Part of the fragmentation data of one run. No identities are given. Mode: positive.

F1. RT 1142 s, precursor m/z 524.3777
M/Z:
313.2026, 313.2721, 322.2318, 327.2074, 331.2055, 369.2303, 416.2565, 479.2496, 483.2090, 522.6004
Relative:
39, 46, 35, 91, 46, 48, 44, 99, 100, 35

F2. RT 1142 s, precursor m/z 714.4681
M/Z:
310.1583, 347.1872, 352.1849, 384.1868, 439.3198, 640.4332, 641.4318, 679.3724, 712.5015, 714.4602
Relative:
54, 50, 100, 46, 50, 74, 63, 51, 89, 66

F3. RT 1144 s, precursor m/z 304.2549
M/Z:
101.0165, 113.0677, 117.9245, 298.9008
Relative:
88, 100, 83, 100

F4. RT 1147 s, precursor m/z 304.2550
M/Z:
117.0477, 117.1525, 133.0971, 304.2547
Relative:
34, 5, 36, 100

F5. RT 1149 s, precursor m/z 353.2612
M/Z:
230.8137, 299.2718, 308.9055, 309.3053, 313.1734, 313.2940, 334.1855, 335.2910, 336.3195, 349.2915
Relative:
18, 93, 35, 40, 38, 100, 38, 53, 56, 75

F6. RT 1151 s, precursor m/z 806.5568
M/Z:
104.1016, 111.0747, 283.9879, 353.2485, 413.2202, 480.5354, 549.4759, 623.6648, 744.6432, 806.5543
Relative:
17, 17, 18, 29, 16, 16, 18, 18, 17, 100

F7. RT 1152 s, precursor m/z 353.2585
M/Z:
115.9699, 232.9111, 291.0034, 292.9973, 310.3753, 323.1863, 329.8900, 331.2916, 347.9354, 353.2590
Relative:
21, 11, 27, 18, 9, 8, 9, 22, 17, 100

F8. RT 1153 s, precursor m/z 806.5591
M/Z:
95.0790, 133.0864, 263.2327, 267.9824, 337.0553, 417.9375, 555.3078, 655.9849, 679.9401, 747.4978
Relative:
100, 40, 40, 51, 45, 40, 51, 41, 41, 56

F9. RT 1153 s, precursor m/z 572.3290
M/Z:
96.1084, 104.0969, 125.0000, 286.1025, 313.2623, 381.1982, 420.7567, 445.2768, 570.2504, 572.3267
Relative:
13, 16, 11, 13, 15, 13, 13, 14, 16, 100

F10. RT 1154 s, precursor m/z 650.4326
M/Z:
184.0718, 304.2614, 354.2815, 401.7992, 420.8834, 474.1356, 509.7208, 512.9923, 648.4493, 650.4332
Relative:
14, 8, 6, 6, 8, 6, 6, 6, 8, 100

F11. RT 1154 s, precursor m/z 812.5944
M/Z:
126.0152, 146.9856, 353.2672, 446.0487, 535.4340, 628.5191, 629.5191, 735.7261, 749.4094, 795.6154
Relative:
20, 21, 22, 23, 24, 100, 38, 23, 22, 21

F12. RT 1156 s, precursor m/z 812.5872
M/Z:
95.0771, 124.9942, 309.2466, 335.1747, 582.9507, 610.2458, 627.5192, 628.5284, 629.5361, 672.9595
Relative:
34, 42, 43, 34, 36, 37, 92, 100, 46, 35

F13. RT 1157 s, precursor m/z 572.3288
M/Z:
98.9748, 124.9332, 124.9989, 184.0790, 274.1198, 333.7345, 351.1609, 372.2214, 505.8169, 572.3252
Relative:
26, 29, 58, 43, 26, 26, 28, 33, 30, 100

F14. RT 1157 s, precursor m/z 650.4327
M/Z:
104.0955, 109.0916, 307.2942, 308.2674, 314.7712, 373.1716, 419.8263, 440.9616, 483.2104, 595.2816
Relative:
76, 78, 72, 83, 74, 100, 87, 91, 63, 67

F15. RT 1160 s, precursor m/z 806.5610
M/Z:
124.9989, 283.9874, 319.8039, 342.3012, 560.2953, 596.9672, 625.0750, 712.7756, 753.6382, 806.5543
Relative:
14, 11, 10, 11, 11, 14, 10, 16, 11, 100

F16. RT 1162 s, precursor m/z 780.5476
M/Z:
104.0982, 124.9967, 146.9765, 426.2117, 507.3629, 597.4648, 721.4593, 723.4762, 758.5320, 780.5408
Relative:
7, 6, 9, 5, 5, 5, 8, 6, 7, 100

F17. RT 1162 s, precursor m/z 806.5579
M/Z:
266.9932, 284.9909, 337.1799, 463.3359, 489.4708, 523.5310, 535.3906, 747.4900, 748.5132, 806.5487
Relative:
12, 11, 14, 11, 12, 13, 11, 12, 15, 100

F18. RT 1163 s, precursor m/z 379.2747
M/Z:
112.1180, 267.0945, 335.1286, 337.1522, 339.2751, 354.2081, 363.3352, 377.1372, 377.3397, 379.2723
Relative:
8, 7, 6, 4, 5, 8, 6, 6, 6, 100

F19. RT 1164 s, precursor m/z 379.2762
M/Z:
100.0221, 105.0256, 165.1192, 334.1893, 336.1789, 377.4603, 379.2765
Relative:
6, 8, 3, 3, 10, 3, 100

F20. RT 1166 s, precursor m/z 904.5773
M/Z:
102.0906, 107.0768, 271.9899, 283.0891, 305.9718, 342.2969, 343.2475, 616.2617, 628.5136, 629.5479
Relative:
28, 35, 31, 31, 100, 37, 33, 34, 84, 62

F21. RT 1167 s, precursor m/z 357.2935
M/Z:
92.0597, 121.0832, 121.1318, 137.1276, 241.8696, 265.2399, 266.2443, 291.8781, 339.2812, 340.2928
Relative:
20, 9, 18, 19, 13, 22, 13, 17, 100, 10

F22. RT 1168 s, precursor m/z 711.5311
M/Z:
278.9740, 353.2590, 379.2608, 385.3335, 515.0475, 528.4695, 577.0739, 652.4465, 674.4421, 711.5283
Relative:
13, 15, 31, 11, 10, 13, 10, 43, 13, 100

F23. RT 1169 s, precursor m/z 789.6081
M/Z:
103.0690, 339.2994, 507.5265, 605.5387, 606.5526, 607.5829, 622.4697, 651.5382, 652.5146, 789.6159
Relative:
13, 22, 13, 100, 36, 24, 14, 62, 16, 67

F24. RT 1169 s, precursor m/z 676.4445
M/Z:
124.9928, 184.0759, 313.0428, 465.2757, 523.0101, 525.1546, 545.3844, 659.4570, 674.4335, 676.4414
Relative:
6, 8, 8, 8, 5, 6, 6, 7, 26, 100

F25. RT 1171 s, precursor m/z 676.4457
M/Z:
119.0792, 184.0762, 311.0125, 317.8978, 324.0129, 345.9753, 353.2504, 663.4349, 674.4294, 676.4536
Relative:
9, 9, 8, 8, 8, 9, 15, 8, 59, 100

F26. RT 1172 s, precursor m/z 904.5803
M/Z:
283.9955, 290.0050, 305.9865, 341.3341, 387.0318, 628.5279, 629.5387, 630.5523, 631.5462, 743.4064
Relative:
23, 22, 71, 33, 23, 58, 100, 34, 21, 22

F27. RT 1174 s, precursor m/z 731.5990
M/Z:
109.0950, 124.9990, 184.0680, 589.5013, 594.3232, 713.6013, 716.5041, 728.5554, 729.5670, 731.5995
Relative:
3, 10, 5, 3, 4, 8, 3, 5, 5, 100

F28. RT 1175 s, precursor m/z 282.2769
M/Z:
91.0517, 105.0611, 199.9724
Relative:
90, 100, 83

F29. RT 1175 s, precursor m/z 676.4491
M/Z:
124.9906, 125.9988, 184.0793, 323.1811, 454.8466, 495.3915, 519.9463, 674.4261, 674.6679, 676.4470
Relative:
15, 8, 14, 8, 8, 14, 8, 100, 12, 93

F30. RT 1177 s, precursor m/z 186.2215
M/Z:
91.0081, 101.0805, 116.9834, 117.9579, 130.1536, 186.2231
Relative:
18, 25, 30, 33, 100, 35

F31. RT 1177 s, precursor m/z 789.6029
M/Z:
284.0077, 363.9783, 477.3445, 506.4652, 605.5469, 606.5339, 607.5303, 650.5865, 651.5328, 789.6127
Relative:
17, 12, 12, 15, 75, 44, 18, 13, 86, 100

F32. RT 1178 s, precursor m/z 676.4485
M/Z:
107.0419, 325.1879, 365.1884, 488.0696, 489.2495, 490.2411, 500.8426, 545.2887, 674.4279, 676.4519
Relative:
6, 6, 6, 6, 12, 6, 6, 8, 55, 100

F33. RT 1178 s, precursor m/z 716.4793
M/Z:
104.1106, 372.1560, 391.1233, 439.4197, 573.4736, 574.4940, 603.5264, 635.1191, 714.4824, 716.4804
Relative:
8, 7, 6, 6, 10, 7, 14, 6, 10, 100

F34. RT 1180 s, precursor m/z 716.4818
M/Z:
259.1507, 259.2299, 341.2941, 449.2005, 499.9916, 503.3090, 574.4964, 580.3002, 581.0013, 714.5046
Relative:
50, 47, 47, 55, 57, 46, 48, 47, 47, 100

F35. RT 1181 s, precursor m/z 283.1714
M/Z:
90.0355, 108.0766, 117.0480, 119.0682, 148.0664, 163.0224, 255.0407, 257.1742, 258.1216, 265.2414
Relative:
84, 82, 84, 100, 71, 98, 53, 36, 89, 87

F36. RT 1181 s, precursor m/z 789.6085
M/Z:
117.0619, 269.0032, 283.9808, 421.2632, 605.5417, 606.5434, 607.5388, 651.5241, 652.5324, 789.6119
Relative:
15, 10, 11, 10, 100, 38, 11, 46, 12, 68

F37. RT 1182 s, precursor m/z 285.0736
M/Z:
91.0421, 97.0997, 104.0475, 105.0274, 114.0051, 116.0390, 119.0724, 134.0889, 257.0768, 285.0735
Relative:
4, 9, 12, 11, 11, 7, 8, 7, 12, 100

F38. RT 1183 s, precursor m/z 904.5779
M/Z:
283.9367, 303.9091, 305.9658, 306.9819, 323.9302, 503.0457, 628.5197, 629.5454, 822.5313, 855.1918
Relative:
27, 32, 94, 42, 35, 30, 54, 100, 33, 30

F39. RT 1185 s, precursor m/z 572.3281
M/Z:
98.9811, 104.1023, 105.0643, 124.9936, 126.0138, 184.0740, 342.0172, 371.2045, 570.2869, 572.3280
Relative:
5, 10, 5, 15, 4, 8, 11, 9, 6, 100

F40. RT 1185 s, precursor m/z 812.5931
M/Z:
103.0389, 110.1016, 124.9877, 184.0740, 341.3733, 385.1802, 463.8296, 627.5483, 628.5305, 629.5278
Relative:
23, 18, 21, 52, 15, 15, 16, 48, 100, 30

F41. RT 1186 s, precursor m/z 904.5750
M/Z:
105.1110, 206.8806, 305.9698, 306.9790, 326.0745, 339.2797, 602.0571, 628.5276, 629.5599, 806.5623
Relative:
23, 23, 100, 25, 30, 25, 23, 64, 61, 25

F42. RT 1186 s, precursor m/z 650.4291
M/Z:
112.1003, 184.0627, 281.0604, 327.1508, 338.0594, 375.1039, 507.3826, 570.8237, 604.3868, 650.4293
Relative:
7, 6, 7, 6, 7, 6, 6, 7, 7, 100

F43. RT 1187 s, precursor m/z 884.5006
M/Z:
103.0841, 105.0717, 345.9886, 389.4002, 395.3307, 603.5097, 626.5036, 627.5490, 682.4101, 826.9197
Relative:
27, 23, 20, 21, 20, 28, 49, 100, 27, 27

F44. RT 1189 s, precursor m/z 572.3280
M/Z:
98.9780, 104.1035, 124.9975, 184.0809, 277.2073, 320.9088, 355.9451, 371.2167, 417.8746, 572.3320
Relative:
5, 9, 22, 5, 4, 4, 3, 18, 5, 100

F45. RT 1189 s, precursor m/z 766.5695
M/Z:
91.0469, 98.9921, 109.1070, 125.0042, 184.0777, 628.5035, 750.4717, 755.9796, 764.3679, 766.5609
Relative:
2, 3, 3, 3, 3, 3, 2, 3, 3, 100

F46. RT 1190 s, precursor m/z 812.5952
M/Z:
91.0467, 92.0522, 306.0939, 341.2958, 342.3024, 371.1717, 627.5311, 628.5483, 630.5473, 812.5981
Relative:
30, 20, 21, 43, 25, 21, 71, 78, 25, 100

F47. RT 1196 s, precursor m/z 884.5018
M/Z:
121.0996, 275.9921, 341.2821, 383.8263, 395.2979, 560.9454, 578.8300, 594.2965, 627.5272, 628.5791
Relative:
14, 16, 15, 15, 13, 15, 14, 14, 100, 25

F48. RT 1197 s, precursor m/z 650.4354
M/Z:
124.9997, 335.1855, 335.8571, 337.0157, 400.9612, 456.7825, 492.0161, 586.7133, 614.4061, 650.4262
Relative:
9, 12, 8, 10, 8, 9, 9, 9, 8, 100

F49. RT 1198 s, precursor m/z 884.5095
M/Z:
105.0661, 285.9876, 331.0575, 425.8898, 528.2388, 556.5034, 627.5318, 628.5192, 676.2555, 753.6321
Relative:
19, 15, 11, 13, 11, 13, 100, 19, 13, 12

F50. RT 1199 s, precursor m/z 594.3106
M/Z:
95.0787, 109.1062, 372.1623, 445.2495, 465.2779, 473.3181, 535.2388, 536.2353, 557.3858, 594.3025
Relative:
15, 15, 14, 15, 19, 23, 63, 24, 16, 100

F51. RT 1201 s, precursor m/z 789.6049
M/Z:
97.0913, 105.0667, 109.0920, 341.2973, 605.5353, 606.5519, 607.5572, 651.5289, 652.5514, 789.6034
Relative:
8, 9, 9, 13, 99, 27, 10, 34, 9, 100

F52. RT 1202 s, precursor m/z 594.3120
M/Z:
309.2693, 411.2357, 437.8759, 442.8004, 482.3025, 493.8199, 499.2082, 526.3045, 535.2278, 594.3033
Relative:
11, 18, 12, 12, 12, 13, 12, 14, 76, 100

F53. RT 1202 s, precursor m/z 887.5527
M/Z:
298.0773, 327.0194, 444.2674, 555.5668, 629.5269, 630.5114, 641.3788, 680.6981, 753.5954, 777.1043
Relative:
34, 32, 32, 33, 100, 53, 35, 33, 49, 35

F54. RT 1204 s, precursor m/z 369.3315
M/Z:
264.9879, 281.2468, 289.1165, 299.2493, 303.3005, 324.3307, 344.9959, 349.8820, 351.3083, 367.2776
Relative:
48, 100, 26, 38, 20, 38, 48, 40, 48, 45

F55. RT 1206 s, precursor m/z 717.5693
M/Z:
124.9923, 184.0732, 374.9019, 389.2628, 439.3499, 478.8880, 503.3127, 603.5350, 650.7748, 715.5613
Relative:
100, 48, 31, 30, 30, 30, 50, 38, 31, 43

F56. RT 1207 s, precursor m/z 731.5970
M/Z:
117.0914, 124.9944, 184.0695, 302.0093, 369.3071, 547.2987, 594.3183, 595.3224, 713.5630, 731.5938
Relative:
4, 7, 9, 4, 4, 5, 10, 6, 6, 100

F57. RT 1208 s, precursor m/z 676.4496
M/Z:
86.0984, 107.0386, 125.0048, 184.0675, 323.1755, 324.1813, 594.3083, 595.2947, 674.4260, 676.4458
Relative:
5, 5, 7, 8, 6, 7, 11, 8, 35, 100

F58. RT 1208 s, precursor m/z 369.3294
M/Z:
281.2358, 296.2256, 305.8835, 305.9725, 316.9363, 321.9303, 325.3309, 325.9653, 333.2057, 367.1466
Relative:
100, 63, 58, 68, 42, 42, 34, 51, 42, 53

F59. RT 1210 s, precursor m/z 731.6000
M/Z:
103.0399, 124.9977, 329.0863, 345.0250, 388.1861, 590.5035, 594.3198, 713.5785, 714.6036, 731.5958
Relative:
5, 9, 5, 5, 5, 6, 11, 7, 6, 100

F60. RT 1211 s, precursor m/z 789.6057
M/Z:
136.1141, 395.2914, 405.2851, 473.2169, 508.3597, 605.5291, 606.5533, 645.2298, 651.5361, 789.5992
Relative:
8, 8, 11, 9, 8, 64, 25, 11, 31, 100

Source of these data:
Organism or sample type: Homo sapiens
Acquired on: micrOTOF-Q II
Run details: material: blood; extract: acetonitrile-methanol (1:1); method: reverse phase C18, ESI positive, micrOTOF-Q II; clinical group: COVID-19 (SARS-CoV-2), hospitalized
Title: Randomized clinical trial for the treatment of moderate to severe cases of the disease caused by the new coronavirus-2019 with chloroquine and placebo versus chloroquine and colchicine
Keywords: SARS-CoV-2, Covid-19, chloroquine, colchicine, CoronaMassKB
